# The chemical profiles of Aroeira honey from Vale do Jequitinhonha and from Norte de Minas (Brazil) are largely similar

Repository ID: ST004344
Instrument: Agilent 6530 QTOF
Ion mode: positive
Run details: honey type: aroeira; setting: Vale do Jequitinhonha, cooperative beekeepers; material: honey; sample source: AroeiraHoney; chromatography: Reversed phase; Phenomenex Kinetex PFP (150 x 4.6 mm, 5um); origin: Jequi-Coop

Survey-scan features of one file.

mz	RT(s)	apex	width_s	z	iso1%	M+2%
329.168	720	1.2e3	5	-	-	-
104.106	720	1.0e3	11	-	-	-
335.140	721	3.6e3	7	-	-	-
167.105	721	1.3e3	4	-	-	-
336.139	721	1.2e3	3	-	-	-
162.112	721	1.0e3	3	-	-	-
367.163	721	3.5e3	5	-	-	-
353.243	721	2.7e3	4	-	-	-
159.083	721	2.1e3	21	-	-	-
127.073	721	1.5e3	21	-	-	-
352.098	721	1.4e3	7	-	-	-
114.091	721	1.3e3	7	-	-	-
170.154	721	1.2e3	4	-	-	-
431.193	721	1.1e3	5	-	-	-
405.245	722	3.0e3	12	-	-	-
223.132	722	1.8e3	6	-	-	-
175.086	722	1.8e3	2	-	-	-
281.044	722	1.7e3	3	-	-	-
158.189	722	1.6e3	5	-	-	-
198.147	722	1.5e3	5	-	-	-
399.091	722	1.4e3	4	-	-	-
327.041	722	1.6e3	4	-	-	-
381.141	722	1.6e3	4	-	-	-
365.107	722	1.4e3	3	-	-	-
133.051	722	1.1e3	5	-	-	-
216.978	722	1.1e3	7	-	-	-
281.134	722	1.0e3	8	-	-	-
223.065	722	9.9e2	8	-	-	-
160.077	723	1.8e3	6	-	-	-
141.092	723	1.2e3	6	-	-	-
100.956	724	2.1e3	21	-	-	-
184.986	724	2.1e3	6	-	-	-
209.117	724	1.5e3	8	-	-	-
101.965	724	1.4e3	4	-	-	-
158.003	724	1.2e3	4	-	-	-
371.171	725	1.5e3	2	-	-	-
345.151	725	1.2e3	5	-	-	-
182.985	725	2.6e3	5	-	-	-
182.961	725	1.7e3	5	-	-	-
145.956	725	1.4e3	6	-	-	-
